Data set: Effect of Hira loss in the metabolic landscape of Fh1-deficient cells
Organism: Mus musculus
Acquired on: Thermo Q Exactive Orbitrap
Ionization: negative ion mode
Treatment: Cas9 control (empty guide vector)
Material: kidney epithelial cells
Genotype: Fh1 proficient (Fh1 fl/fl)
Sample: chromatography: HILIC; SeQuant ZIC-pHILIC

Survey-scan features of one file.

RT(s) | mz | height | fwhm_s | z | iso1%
1013 | 754.732 | 4.6e5 | 6 | - | -
1013 | 774.729 | 3.9e5 | 6 | - | -
1013 | 191.951 | 3.4e5 | 10 | - | -
1013 | 230.948 | 3.1e5 | 15 | - | -
1014 | 681.754 | 1.1e6 | 5 | - | -
1014 | 469.825 | 1.0e6 | 6 | - | -
1014 | 648.768 | 9.2e5 | 6 | - | -
1014 | 575.790 | 8.0e5 | 5 | - | -
1014 | 606.790 | 7.3e5 | 5 | - | -
1014 | 595.784 | 6.4e5 | 5 | - | -
1014 | 376.372 | 5.9e5 | 6 | - | -
1014 | 356.375 | 5.6e5 | 7 | - | -
1014 | 478.844 | 5.4e5 | 5 | - | -
1014 | 564.799 | 4.5e5 | 6 | - | -
1014 | 584.808 | 4.4e5 | 6 | - | -
1014 | 795.705 | 3.8e5 | 6 | - | -
1014 | 545.820 | 3.8e5 | 6 | - | -
1014 | 484.832 | 3.7e5 | 7 | - | -
1014 | 617.780 | 3.3e5 | 5 | - | -
1014 | 712.753 | 2.7e5 | 5 | - | -
1014 | 418.859 | 2.6e5 | 11 | - | -
1014 | 81.015 | 2.5e5 | 7 | - | -
1014 | 71.983 | 1.4e5 | 16 | - | -
1015 | 636.759 | 9.9e5 | 7 | - | -
1015 | 603.772 | 9.2e5 | 5 | - | -
1015 | 415.859 | 8.8e5 | 9 | - | -
1015 | 684.739 | 7.2e5 | 7 | - | -
1015 | 689.741 | 6.6e5 | 5 | - | -
1015 | 359.871 | 6.1e5 | 9 | - | -
1015 | 656.756 | 5.1e5 | 6 | - | -
1015 | 477.812 | 4.9e5 | 6 | - | -
1015 | 481.831 | 4.7e5 | 7 | - | -
1015 | 580.773 | 4.6e5 | 7 | - | -
1015 | 417.345 | 4.1e5 | 6 | - | -
1015 | 686.736 | 3.7e5 | 5 | - | -
1015 | 514.820 | 2.6e5 | 6 | - | -
1015 | 432.874 | 2.4e5 | 7 | - | -
1015 | 262.917 | 2.4e5 | 7 | - | -
1015 | 104.212 | 1.9e5 | 6 | - | -
1015 | 386.848 | 1.8e5 | 9 | - | -
1016 | 293.899 | 9.0e5 | 9 | - | -
1016 | 583.777 | 7.8e5 | 6 | - | -
1016 | 378.866 | 5.7e5 | 7 | - | -
1016 | 697.728 | 5.6e5 | 5 | - | -
1016 | 312.895 | 5.5e5 | 6 | - | -
1016 | 622.763 | 5.0e5 | 7 | - | -
1016 | 700.712 | 4.9e5 | 7 | - | -
1016 | 652.733 | 4.5e5 | 5 | - | -
1016 | 286.917 | 4.0e5 | 8 | - | -
1016 | 619.746 | 3.5e5 | 5 | - | -
1016 | 858.677 | 3.4e5 | 6 | - | -
1016 | 392.882 | 2.8e5 | 8 | - | -
1016 | 465.836 | 2.7e5 | 8 | - | -
1016 | 744.702 | 2.7e5 | 5 | - | -
1016 | 394.840 | 2.6e5 | 9 | - | -
1016 | 220.945 | 2.5e5 | 10 | - | -
1016 | 77.721 | 2.5e5 | 9 | - | -
1016 | 500.806 | 2.3e5 | 6 | - | -
1016 | 434.833 | 2.3e5 | 7 | - | -
1016 | 705.715 | 2.2e5 | 5 | - | -
1016 | 502.825 | 2.2e5 | 5 | - | -
1016 | 806.676 | 2.0e5 | 5 | - | -
1016 | 87.719 | 1.9e5 | 6 | - | -
1017 | 284.899 | 1.0e6 | 9 | - | -
1017 | 766.685 | 9.9e5 | 7 | - | -
1017 | 391.843 | 9.2e5 | 8 | 1 | 20
1017 | 372.879 | 8.1e5 | 10 | - | -
1017 | 782.658 | 6.0e5 | 7 | - | -
1017 | 485.800 | 6.0e5 | 3 | - | -
1017 | 431.833 | 4.4e5 | 8 | - | -
1017 | 493.786 | 3.5e5 | 8 | - | -
1017 | 309.874 | 3.3e5 | 8 | - | -
1017 | 497.805 | 2.5e5 | 6 | - | -
1017 | 413.839 | 2.3e5 | 7 | - | -
1017 | 412.833 | 2.2e5 | 7 | - | -
1017 | 497.784 | 1.9e5 | 6 | - | -
1018 | 388.853 | 8.9e5 | 10 | - | -
1018 | 440.804 | 8.5e5 | 7 | 1 | 34
1018 | 272.902 | 7.8e5 | 9 | - | -
1018 | 325.868 | 6.1e5 | 9 | - | -
1018 | 206.929 | 5.4e5 | 10 | - | -
1018 | 490.781 | 5.2e5 | 8 | - | -
1018 | 202.941 | 4.7e5 | 13 | - | -
1018 | 888.622 | 4.7e5 | 6 | - | -
1018 | 638.738 | 4.3e5 | 7 | - | -
1018 | 288.875 | 4.0e5 | 7 | - | -
1018 | 518.798 | 3.5e5 | 6 | - | -
1018 | 240.890 | 3.5e5 | 15 | - | -
1018 | 399.831 | 3.5e5 | 7 | - | -
1018 | 616.756 | 3.1e5 | 6 | - | -
1018 | 494.817 | 3.1e5 | 8 | - | -
1018 | 472.834 | 2.9e5 | 8 | - | -
1018 | 481.810 | 2.8e5 | 6 | - | -
1018 | 607.737 | 2.6e5 | 3 | - | -
1018 | 290.894 | 2.4e5 | 8 | - | -
1018 | 100.989 | 2.3e5 | 14 | - | -
1018 | 158.950 | 2.2e5 | 12 | - | -
1018 | 612.720 | 2.0e5 | 7 | - | -
1018 | 181.948 | 1.9e5 | 7 | - | -
1018 | 600.783 | 1.6e5 | 8 | - | -
